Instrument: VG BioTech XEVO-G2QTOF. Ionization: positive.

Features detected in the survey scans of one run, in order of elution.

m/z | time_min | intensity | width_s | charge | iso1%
271.076 | 2.17 | 6.1e2 | 1 | - | -
141.959 | 2.17 | 5.1e2 | 2 | - | -
158.002 | 2.17 | 4.4e2 | 3 | - | -
128.950 | 2.17 | 3.1e2 | 1 | - | -
324.096 | 2.18 | 3.2e2 | 2 | - | -
181.067 | 2.18 | 2.8e2 | 1 | - | -
110.020 | 2.18 | 3.4e2 | 2 | - | -
186.956 | 2.19 | 5.6e2 | 5 | - | -
175.116 | 2.21 | 3.2e2 | 1 | - | -
158.005 | 2.21 | 3.3e2 | 1 | - | -
224.076 | 2.22 | 3.0e2 | 1 | - | -
186.958 | 2.23 | 5.5e2 | 2 | - | -
302.125 | 2.23 | 3.1e2 | 1 | - | -
227.077 | 2.23 | 2.9e2 | 1 | - | -
192.063 | 2.23 | 3.3e2 | 1 | - | -
302.121 | 2.25 | 4.9e2 | 1 | - | -
158.004 | 2.26 | 3.0e2 | 1 | - | -
129.037 | 2.26 | 4.3e2 | 2 | - | -
130.049 | 2.27 | 2.7e2 | 1 | - | -
111.018 | 2.27 | 3.8e2 | 1 | - | -
247.127 | 2.28 | 2.8e2 | 2 | - | -
146.065 | 2.29 | 6.6e2 | 0 | - | -
111.020 | 2.29 | 4.7e2 | 2 | - | -
158.002 | 2.29 | 3.5e2 | 1 | - | -
110.019 | 2.29 | 3.0e2 | 2 | - | -
175.118 | 2.29 | 2.9e2 | 1 | - | -
146.063 | 2.29 | 4.2e2 | 1 | - | -
182.984 | 2.29 | 3.2e2 | 2 | - | -
130.964 | 2.31 | 2.7e2 | 1 | - | -
157.999 | 2.31 | 3.4e2 | 1 | - | -
327.048 | 2.31 | 3.0e2 | 0 | - | -
127.038 | 2.32 | 4.3e2 | 1 | - | -
327.052 | 2.32 | 3.7e2 | 1 | - | -
236.129 | 2.33 | 3.8e2 | 0 | - | -
327.046 | 2.34 | 4.8e2 | 1 | - | -
186.956 | 2.34 | 4.6e2 | 3 | - | -
168.092 | 2.34 | 3.3e2 | 2 | - | -
103.054 | 2.35 | 3.8e2 | 1 | - | -
486.210 | 2.35 | 3.7e2 | 3 | - | -
394.123 | 2.35 | 5.6e2 | 2 | - | -
320.138 | 2.35 | 4.2e2 | 1 | 1 | 14
130.967 | 2.35 | 3.7e2 | 4 | - | -
486.216 | 2.36 | 6.5e2 | 2 | 1 | 24
103.054 | 2.36 | 4.9e2 | 1 | - | -
454.163 | 2.36 | 3.4e2 | 1 | - | -
111.019 | 2.37 | 3.6e2 | 3 | - | -
141.956 | 2.37 | 2.8e2 | 2 | - | -
196.060 | 2.38 | 2.9e2 | 2 | - | -
158.001 | 2.38 | 3.6e2 | 3 | - | -
112.079 | 2.38 | 3.0e2 | 1 | - | -
359.095 | 2.39 | 3.0e2 | 2 | - | -
365.184 | 2.39 | 6.2e2 | 1 | - | -
186.958 | 2.39 | 6.0e2 | 2 | - | -
130.965 | 2.39 | 3.9e2 | 1 | - | -
159.085 | 2.40 | 3.1e2 | 1 | - | -
385.114 | 2.40 | 3.6e2 | 1 | - | -
196.058 | 2.41 | 2.7e2 | 1 | - | -
373.047 | 2.41 | 3.8e2 | 1 | - | -
111.019 | 2.42 | 3.0e2 | 1 | - | -
112.075 | 2.42 | 6.6e2 | 2 | - | -
162.054 | 2.42 | 5.1e2 | 2 | - | -
140.070 | 2.42 | 4.1e2 | 3 | - | -
196.059 | 2.42 | 2.7e2 | 1 | - | -
130.968 | 2.42 | 3.7e2 | 1 | - | -
112.017 | 2.43 | 3.1e2 | 1 | - | -
485.215 | 2.43 | 4.2e2 | 1 | - | -
112.076 | 2.43 | 4.1e2 | 2 | - | -
161.062 | 2.43 | 3.7e2 | 2 | - | -
178.087 | 2.43 | 4.3e2 | 2 | - | -
312.135 | 2.43 | 3.8e2 | 1 | - | -
130.965 | 2.43 | 3.4e2 | 1 | - | -
178.090 | 2.44 | 5.3e2 | 2 | - | -
105.016 | 2.44 | 2.9e2 | 0 | - | -
485.205 | 2.44 | 2.9e2 | 1 | - | -
317.085 | 2.44 | 3.5e2 | 1 | - | -
194.083 | 2.44 | 3.0e2 | 1 | - | -
389.042 | 2.44 | 2.7e2 | 1 | - | -
389.036 | 2.45 | 2.7e2 | 1 | - | -
479.103 | 2.45 | 2.8e2 | 1 | - | -
109.028 | 2.45 | 3.4e2 | 2 | - | -
175.120 | 2.45 | 3.2e2 | 0 | - | -
240.054 | 2.46 | 4.8e2 | 1 | - | -
145.050 | 2.46 | 3.1e2 | 1 | - | -
317.086 | 2.46 | 3.1e2 | 1 | - | -
171.993 | 2.46 | 2.7e2 | 1 | - | -
166.083 | 2.46 | 3.2e2 | 1 | - | -
111.022 | 2.47 | 3.3e2 | 1 | - | -
158.002 | 2.48 | 4.2e2 | 1 | - | -
202.108 | 2.48 | 4.2e2 | 1 | - | -
240.048 | 2.48 | 3.0e2 | 1 | - | -
221.119 | 2.49 | 3.7e2 | 2 | - | -
158.000 | 2.49 | 3.2e2 | 1 | - | -
158.003 | 2.50 | 3.9e2 | 1 | - | -
341.129 | 2.50 | 3.2e2 | 1 | - | -
110.019 | 2.51 | 3.7e2 | 6 | - | -
111.020 | 2.51 | 4.2e2 | 3 | - | -
130.966 | 2.54 | 4.3e2 | 7 | - | -
319.124 | 2.54 | 4.1e2 | 1 | - | -
199.989 | 2.55 | 3.5e2 | 1 | - | -
355.111 | 2.56 | 2.7e2 | 2 | - | -
